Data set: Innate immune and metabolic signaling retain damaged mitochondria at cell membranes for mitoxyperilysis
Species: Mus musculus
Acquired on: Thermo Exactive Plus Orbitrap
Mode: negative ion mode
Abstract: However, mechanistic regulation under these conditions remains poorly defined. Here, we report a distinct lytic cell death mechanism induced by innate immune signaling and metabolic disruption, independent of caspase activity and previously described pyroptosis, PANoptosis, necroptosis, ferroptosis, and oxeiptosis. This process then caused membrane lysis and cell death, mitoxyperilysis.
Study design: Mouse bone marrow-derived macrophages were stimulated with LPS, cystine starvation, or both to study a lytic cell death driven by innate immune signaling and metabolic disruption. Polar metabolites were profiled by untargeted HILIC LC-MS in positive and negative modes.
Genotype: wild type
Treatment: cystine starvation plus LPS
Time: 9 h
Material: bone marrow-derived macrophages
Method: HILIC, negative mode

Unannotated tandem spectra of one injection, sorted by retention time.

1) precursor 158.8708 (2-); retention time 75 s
{"data": [[123.9020, 999], [91.6333, 77], [116.9286, 65], [119.7906, 51], [53.6803, 51], [115.4525, 51], [88.3269, 50], [72.5080, 48], [56.7438, 47], [72.8143, 45], [79.7672, 45], [55.6892, 45], [88.5903, 43], [59.6596, 40]]}

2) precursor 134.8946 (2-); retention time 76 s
{"data": [[134.8946, 999], [144.1989, 58], [131.2945, 53], [114.6951, 52], [101.9938, 49], [104.4323, 49], [54.3013, 48], [101.6266, 47], [83.7125, 46], [95.8779, 43], [64.7640, 43], [95.3326, 41], [80.0932, 41], [69.6485, 40], [64.2686, 40], [57.3526, 38]]}

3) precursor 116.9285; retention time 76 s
{"data": [[116.9285, 999], [99.9258, 102]]}

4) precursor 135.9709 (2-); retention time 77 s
{"data": [[135.9710, 999], [109.9420, 71], [80.9649, 65], [105.9603, 13], [91.6321, 7], [79.9571, 7], [110.4312, 6], [96.3166, 6], [75.5738, 6], [154.9191, 6], [64.5026, 6], [103.7254, 6], [70.0794, 6], [131.2874, 5], [50.1955, 5], [60.2747, 5]]}

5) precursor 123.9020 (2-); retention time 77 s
{"data": [[123.9021, 999], [60.6151, 11], [136.5627, 11], [72.8992, 10], [81.3767, 10], [99.6151, 9], [81.5750, 9], [143.9107, 9], [58.3321, 9], [68.2392, 9], [73.9445, 8], [65.4639, 8], [76.7589, 8], [54.2529, 8], [58.9678, 8], [74.1328, 8], [90.8736, 8], [59.6517, 8], [59.9362, 8], [50.5237, 8], [66.8195, 8]]}

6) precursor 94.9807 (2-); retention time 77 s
{"data": [[94.9807, 999], [79.9570, 263], [74.0484, 18], [54.5666, 18], [84.9101, 16], [96.7268, 16], [61.1889, 15], [71.2257, 15], [60.4970, 15], [63.9271, 15], [83.1430, 14]]}

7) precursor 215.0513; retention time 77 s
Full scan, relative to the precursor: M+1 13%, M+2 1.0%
{"data": [[215.0515, 999], [174.1568, 30], [178.2060, 30], [146.8091, 24], [187.7888, 24], [104.0595, 23], [192.9962, 23], [190.8731, 23], [90.9561, 22], [68.9302, 20]]}

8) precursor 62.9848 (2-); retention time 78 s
{"data": [[62.9849, 999], [70.6892, 5], [76.8879, 5]]}

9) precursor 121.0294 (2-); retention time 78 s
{"data": [[121.0295, 999], [91.6325, 94], [131.6563, 63], [136.6262, 58], [88.7003, 51], [81.7233, 48], [78.4615, 47], [73.7885, 47], [58.2101, 43], [92.4646, 43], [53.7963, 37]]}

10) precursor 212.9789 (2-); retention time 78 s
{"data": [[168.9892, 999], [229.7928, 988], [183.8944, 881], [224.7174, 817], [55.5721, 794], [120.6017, 791], [99.3871, 754], [120.2632, 752], [133.4600, 739], [55.8323, 676], [54.8960, 667], [72.6240, 641]]}

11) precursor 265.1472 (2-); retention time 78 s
{"data": [[265.1483, 999], [96.9602, 172], [197.7968, 130], [59.0132, 128], [189.1163, 121], [141.2310, 120], [93.5423, 117], [157.6474, 117], [218.7249, 116], [106.2764, 115], [192.3435, 114], [225.5550, 111], [75.1796, 108], [93.6342, 103], [109.1343, 103], [79.9319, 98], [67.7912, 92], [52.7089, 92], [55.8867, 92], [90.8317, 91], [82.7590, 90], [76.3469, 89], [50.7596, 88], [55.8590, 88], [51.6641, 79]]}

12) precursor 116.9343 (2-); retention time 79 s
{"data": [[116.9344, 999], [99.9258, 549]]}

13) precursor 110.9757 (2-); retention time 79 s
{"data": [[110.9757, 999], [79.9570, 98], [118.5274, 11], [119.3374, 10], [76.3623, 9], [62.5797, 9], [80.9650, 9], [76.9102, 9], [85.0698, 9], [78.6037, 9]]}

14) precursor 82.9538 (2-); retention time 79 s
{"data": [[82.9539, 999], [66.9587, 46], [71.2139, 7], [62.7657, 7], [57.9457, 6], [67.5789, 6], [77.0618, 6], [64.3424, 6], [60.1934, 6], [57.1074, 6], [60.1204, 5], [50.5844, 5], [65.6226, 5], [55.1477, 5]]}

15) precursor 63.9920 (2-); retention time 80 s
{"data": [[63.9921, 999], [63.9619, 14]]}

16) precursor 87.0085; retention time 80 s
{"data": [[87.0085, 999], [63.6480, 601], [85.4067, 484], [73.9119, 480], [69.6237, 436], [55.6678, 433], [64.4487, 413], [54.1912, 410], [53.8225, 401], [51.3629, 400], [51.7530, 391]]}

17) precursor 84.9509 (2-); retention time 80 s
{"data": [[84.9510, 999], [91.6328, 24], [93.4185, 22], [68.9558, 19], [76.9492, 18], [52.5192, 18], [68.6142, 18], [81.7861, 17], [62.0825, 16], [61.2586, 16], [51.6759, 15]]}

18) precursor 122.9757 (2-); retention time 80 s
{"data": [[122.9758, 999], [79.9570, 458], [94.9808, 451], [128.3874, 51], [105.0735, 46], [119.3809, 45], [78.2188, 44], [130.6268, 43], [66.4175, 42], [87.3149, 41], [74.4653, 40], [111.0394, 39], [116.8110, 38], [50.7706, 37], [52.5034, 37], [73.0399, 36], [50.7206, 31]]}

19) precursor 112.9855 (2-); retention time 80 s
{"data": [[68.9952, 999], [91.6325, 409], [95.9523, 332], [82.0066, 222], [117.7110, 215], [126.1895, 212], [60.9934, 194], [110.2348, 186], [71.4882, 180], [58.2167, 174], [81.6850, 173], [75.0770, 164], [75.1505, 162], [67.9609, 154], [50.8287, 151]]}

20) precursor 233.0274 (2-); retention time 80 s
{"data": [[233.0279, 999], [153.9506, 81], [189.2216, 77], [155.7988, 72], [103.9081, 71], [68.0733, 69], [224.6248, 68], [142.9179, 66], [119.3129, 65], [102.1207, 64], [77.7277, 61], [91.6966, 59], [79.4466, 58], [54.5043, 57], [51.3355, 56], [88.5508, 54]]}

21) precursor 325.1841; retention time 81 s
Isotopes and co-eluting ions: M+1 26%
{"data": [[325.1840, 999], [322.8881, 68], [264.2061, 64], [141.8519, 60], [106.0572, 59], [70.0320, 55], [107.0761, 52], [88.8833, 50], [66.0042, 47], [77.8713, 46]]}

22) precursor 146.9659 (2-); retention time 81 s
{"data": [[61.9878, 999]]}

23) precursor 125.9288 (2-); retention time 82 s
{"data": [[125.9290, 999], [104.3519, 25], [70.1053, 23], [138.6794, 22], [131.0795, 21], [69.4479, 21], [92.9196, 21], [70.0150, 20], [116.0930, 20], [129.1747, 19], [62.6603, 19], [58.9914, 18], [55.4672, 17], [50.1186, 15]]}

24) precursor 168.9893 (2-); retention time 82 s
{"data": [[168.9894, 999], [91.6335, 181], [124.4612, 139], [59.7270, 131], [116.6143, 131], [118.0515, 130], [96.3551, 120], [129.5389, 115], [139.4852, 114], [110.6134, 113], [68.5664, 112], [79.9595, 111], [89.4361, 110], [51.2615, 101], [77.3541, 96], [59.8527, 93], [50.4847, 90]]}

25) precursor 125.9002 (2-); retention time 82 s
{"data": [[125.8999, 999], [91.6326, 25], [107.4935, 15], [143.6060, 14], [118.2909, 14], [85.1373, 14], [73.0650, 13], [86.4469, 13], [78.2989, 13], [87.7669, 13], [51.7700, 12]]}

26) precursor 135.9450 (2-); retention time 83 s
{"data": [[80.9649, 999], [135.9451, 985], [109.9420, 719], [105.9602, 528], [122.4282, 92], [102.2701, 79], [112.3764, 78], [50.1951, 76], [138.9896, 76], [124.5570, 75], [86.0953, 75], [123.5938, 73], [148.9290, 71], [60.6833, 69], [71.1067, 68], [79.5683, 66]]}

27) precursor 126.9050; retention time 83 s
{"data": [[126.9051, 999], [103.1431, 22], [108.9353, 21], [68.0560, 20], [110.9783, 20], [59.9927, 18]]}

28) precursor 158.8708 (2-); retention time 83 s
{"data": [[123.9022, 999], [116.9287, 160], [56.4783, 75], [137.1805, 75], [81.5395, 75], [76.6280, 73], [112.4214, 72], [113.9994, 70], [70.0528, 65], [79.6275, 63], [139.7206, 62], [68.1528, 62]]}

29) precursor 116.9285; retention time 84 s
{"data": [[116.9285, 999], [99.9258, 121]]}

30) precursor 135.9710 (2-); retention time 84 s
{"data": [[135.9710, 999], [80.9649, 75], [109.9420, 55], [105.9603, 29], [60.8005, 6], [129.5467, 6], [91.6336, 6], [50.9210, 5], [64.7060, 5], [50.5320, 5]]}

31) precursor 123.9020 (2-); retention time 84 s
{"data": [[123.9021, 999], [101.1198, 12], [109.4620, 12], [64.6219, 11], [85.4619, 11], [91.8858, 10], [60.5468, 10], [51.5788, 9], [53.9018, 8], [53.9612, 8]]}

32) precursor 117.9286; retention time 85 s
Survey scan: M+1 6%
{"data": [[117.9287, 999], [100.9259, 77], [91.4599, 17], [73.1922, 16], [66.3309, 15], [84.1980, 14], [58.6862, 13]]}

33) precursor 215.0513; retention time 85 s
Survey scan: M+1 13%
{"data": [[215.0515, 999], [120.9430, 38], [83.9892, 34], [86.9434, 32]]}

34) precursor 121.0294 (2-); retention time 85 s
{"data": [[121.0295, 999], [72.0403, 30], [90.2927, 30], [74.2452, 29], [58.1583, 28], [56.0229, 27], [67.1377, 25], [56.9888, 25], [60.3236, 24]]}

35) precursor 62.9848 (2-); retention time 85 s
{"data": [[62.9849, 999], [61.2371, 5]]}

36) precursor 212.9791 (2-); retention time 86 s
{"data": [[169.7508, 999], [117.6941, 844], [154.6284, 841], [119.3948, 827], [139.5727, 807], [210.9554, 797], [110.9154, 783], [145.0856, 779], [153.0558, 750], [70.5694, 707], [67.5307, 707], [64.8666, 660], [58.7388, 652], [60.3667, 630], [55.5405, 619], [58.9603, 576]]}

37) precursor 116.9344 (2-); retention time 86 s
{"data": [[116.9343, 999], [99.9258, 507]]}

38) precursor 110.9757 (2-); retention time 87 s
{"data": [[110.9758, 999], [79.9570, 80], [95.9345, 15], [72.2335, 11], [65.5097, 11], [51.0331, 10], [50.8223, 9]]}

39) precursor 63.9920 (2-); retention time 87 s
{"data": [[63.9921, 999], [63.9619, 21]]}

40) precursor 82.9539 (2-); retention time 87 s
{"data": [[82.9539, 999], [66.9588, 36], [91.6320, 9], [55.1790, 9], [79.2960, 8], [72.9080, 8], [88.8853, 8], [50.7614, 7], [74.2685, 7], [66.0710, 7], [50.4054, 7], [50.5698, 6]]}
